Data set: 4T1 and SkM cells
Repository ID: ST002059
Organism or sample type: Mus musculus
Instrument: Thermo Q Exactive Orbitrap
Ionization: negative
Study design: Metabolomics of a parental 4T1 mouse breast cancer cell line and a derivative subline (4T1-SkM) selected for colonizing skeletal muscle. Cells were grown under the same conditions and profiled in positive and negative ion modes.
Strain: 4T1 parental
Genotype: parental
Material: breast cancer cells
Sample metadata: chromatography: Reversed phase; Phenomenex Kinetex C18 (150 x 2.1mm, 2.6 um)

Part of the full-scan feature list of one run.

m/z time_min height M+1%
184.985 3.83 6.6e4 -
118.950 3.83 2.6e4 -
202.945 3.83 2.6e4 -
185.154 3.83 2.4e4 -
200.949 3.83 1.6e4 -
314.905 3.83 1.6e4 -
219.175 3.83 1.5e4 -
294.941 3.83 1.4e4 -
296.882 3.83 1.2e4 -
147.019 3.83 1.1e4 -
150.001 3.83 9.8e3 -
115.938 3.84 2.7e4 -
222.120 3.84 2.1e4 -
198.917 3.84 1.9e4 -
269.212 3.84 1.4e4 -
138.895 3.84 8.0e3 -
197.894 3.85 4.1e4 -
253.217 3.85 1.8e4 -
182.988 3.85 9.8e3 -
100.984 3.85 9.0e4 -
352.857 3.85 7.6e4 28
199.170 3.85 6.8e4 -
299.044 3.85 2.7e4 -
372.862 3.85 2.7e4 -
221.066 3.85 2.4e4 -
136.961 3.85 2.2e4 -
93.000 3.85 1.8e4 -
319.044 3.85 1.6e4 -
364.271 3.85 1.1e4 -
198.905 3.85 1.1e4 -
450.840 3.85 1.0e4 -
237.098 3.85 9.2e3 -
186.964 3.85 9.0e3 -
242.860 3.85 8.5e3 -
241.081 3.85 7.8e3 -
220.956 3.85 7.8e3 -
116.982 3.85 7.7e3 -
240.859 3.85 7.1e3 -
274.872 3.86 6.5e4 -
264.952 3.86 4.0e4 -
275.879 3.86 2.2e4 -
254.900 3.86 1.8e4 -
316.854 3.86 9.6e3 -
452.836 3.86 8.8e3 -
286.086 3.86 7.2e3 -
239.860 3.86 6.2e3 -
175.946 3.87 1.4e4 -
432.829 3.87 1.2e4 -
167.019 3.87 1.2e4 -
232.902 3.87 6.4e3 -
158.892 3.88 7.0e4 -
171.047 3.88 1.8e4 -
275.872 3.88 1.1e4 -
144.044 3.88 1.0e4 -
292.923 3.88 1.0e4 -
234.913 3.88 9.0e3 -
320.837 3.88 8.4e3 -
338.888 3.88 7.0e3 -
157.050 3.88 5.1e3 -
274.879 3.88 1.1e5 -
254.913 3.88 3.2e4 -
98.972 3.88 3.1e4 -
273.883 3.88 2.1e4 -
213.185 3.88 1.8e4 -
252.924 3.88 1.7e4 -
266.900 3.88 1.6e4 -
225.186 3.88 1.2e4 -
198.954 3.88 1.1e4 -
312.856 3.88 1.1e4 -
278.921 3.88 1.0e4 -
176.894 3.88 9.8e3 -
125.023 3.88 8.4e3 -
221.957 3.88 6.9e3 -
161.099 3.89 9.3e4 10
158.081 3.89 7.0e4 -
222.125 3.89 4.6e4 -
227.201 3.89 3.7e4 -
240.077 3.89 3.3e4 -
98.965 3.89 3.0e4 -
125.899 3.89 2.4e4 -
111.007 3.89 2.1e4 -
241.217 3.89 1.9e4 -
121.030 3.89 1.8e4 -
177.040 3.89 1.5e4 -
208.934 3.89 1.3e4 -
430.833 3.89 1.3e4 -
309.856 3.89 9.3e3 -
112.954 3.89 9.2e3 -
280.910 3.89 8.8e3 -
318.836 3.89 7.0e3 -
166.983 3.89 6.9e3 -
173.008 3.89 6.6e3 -
108.995 3.89 5.7e3 -
144.065 3.90 2.6e4 -
172.097 3.90 1.1e4 -
138.889 3.91 4.2e4 -
174.886 3.91 9.5e3 -
116.958 3.91 9.4e3 -
167.836 3.91 2.4e4 -
521.983 3.91 5.2e3 -
169.833 3.92 2.1e4 -
125.899 3.92 1.7e4 -
171.831 3.92 1.2e4 -
127.014 3.92 6.3e3 -
201.949 3.92 5.4e3 -
137.939 3.93 1.0e4 -
287.080 3.93 9.1e3 -
290.945 3.93 4.7e3 -
96.983 3.94 1.5e4 -
235.100 3.94 8.7e3 -
216.013 3.94 8.6e3 -
306.857 3.94 7.7e3 -
418.955 3.94 7.3e3 -
97.974 3.94 7.5e3 -
84.950 3.94 6.7e3 -
177.902 3.94 6.7e3 -
190.014 3.94 6.1e3 -
136.942 3.95 1.3e4 -
236.817 3.95 8.3e3 -
234.819 3.96 2.7e4 -
82.953 3.96 2.0e4 -
192.022 3.96 1.2e4 -
143.914 3.96 1.0e4 -
171.910 3.96 5.0e3 -
96.976 3.97 3.6e4 -
157.068 3.97 9.4e3 -
235.820 3.97 6.9e3 -
213.025 3.97 6.2e3 -
119.932 3.97 5.7e3 -
150.055 3.97 5.7e3 -
320.837 3.97 5.5e3 -
154.050 3.97 5.3e3 -
114.038 3.97 5.1e3 -
189.058 3.97 4.0e3 -
125.899 3.97 1.2e4 -
227.165 3.97 5.9e3 -
102.026 3.97 4.9e3 -
151.060 3.97 4.2e3 -
402.011 3.97 3.6e3 -
142.981 3.98 1.3e4 -
150.066 3.98 6.7e3 -
208.109 3.99 1.3e4 -
343.140 3.99 1.0e4 -
357.156 3.99 9.1e3 -
131.045 3.99 3.9e3 -
112.998 4.00 5.1e3 -
153.055 4.00 4.5e3 -
163.039 4.00 4.2e3 -
199.946 4.00 4.1e3 -
136.006 4.02 5.6e3 -
296.820 4.02 6.7e4 28
293.837 4.02 1.3e4 -
317.890 4.02 5.2e3 -
128.003 4.02 4.3e3 -
187.133 4.02 4.3e3 -
199.097 4.02 4.0e3 -
138.909 4.02 3.9e3 -
192.911 4.03 7.6e4 -
296.829 4.03 5.8e4 -
297.828 4.03 1.3e4 -
373.808 4.03 6.3e3 -
92.973 4.03 3.7e3 -
116.079 4.04 4.0e3 -
111.044 4.04 3.8e3 -
218.858 4.05 1.2e4 -
372.808 4.06 1.9e4 -
276.820 4.06 8.5e3 -
261.025 4.06 8.4e3 -
394.756 4.06 6.0e3 -
219.852 4.06 5.8e3 -
132.953 4.06 2.9e3 -
219.030 4.06 8.4e3 -
139.039 4.06 6.6e3 -
97.028 4.06 5.6e3 -
125.899 4.06 5.4e3 -
97.974 4.06 4.3e3 -
317.779 4.07 1.6e4 -
120.034 4.07 5.3e3 -
318.778 4.07 5.2e3 -
119.923 4.07 4.3e3 -
218.852 4.08 5.6e4 -
121.030 4.08 1.3e4 -
233.046 4.08 1.0e4 -
138.986 4.08 5.9e3 -
318.887 4.08 5.1e3 -
199.850 4.09 1.3e4 -
68.994 4.09 3.7e3 -
274.906 4.09 3.0e3 -
214.859 4.10 9.3e4 -
292.837 4.10 6.9e4 -
316.779 4.10 4.9e4 -
215.859 4.10 1.2e4 -
158.949 4.10 9.4e3 -
174.961 4.10 5.8e3 -
315.894 4.10 4.6e3 -
374.806 4.10 3.9e3 -
192.926 4.10 3.8e3 -
256.902 4.10 3.4e3 -
154.086 4.11 5.9e3 -
159.084 4.11 4.3e3 -
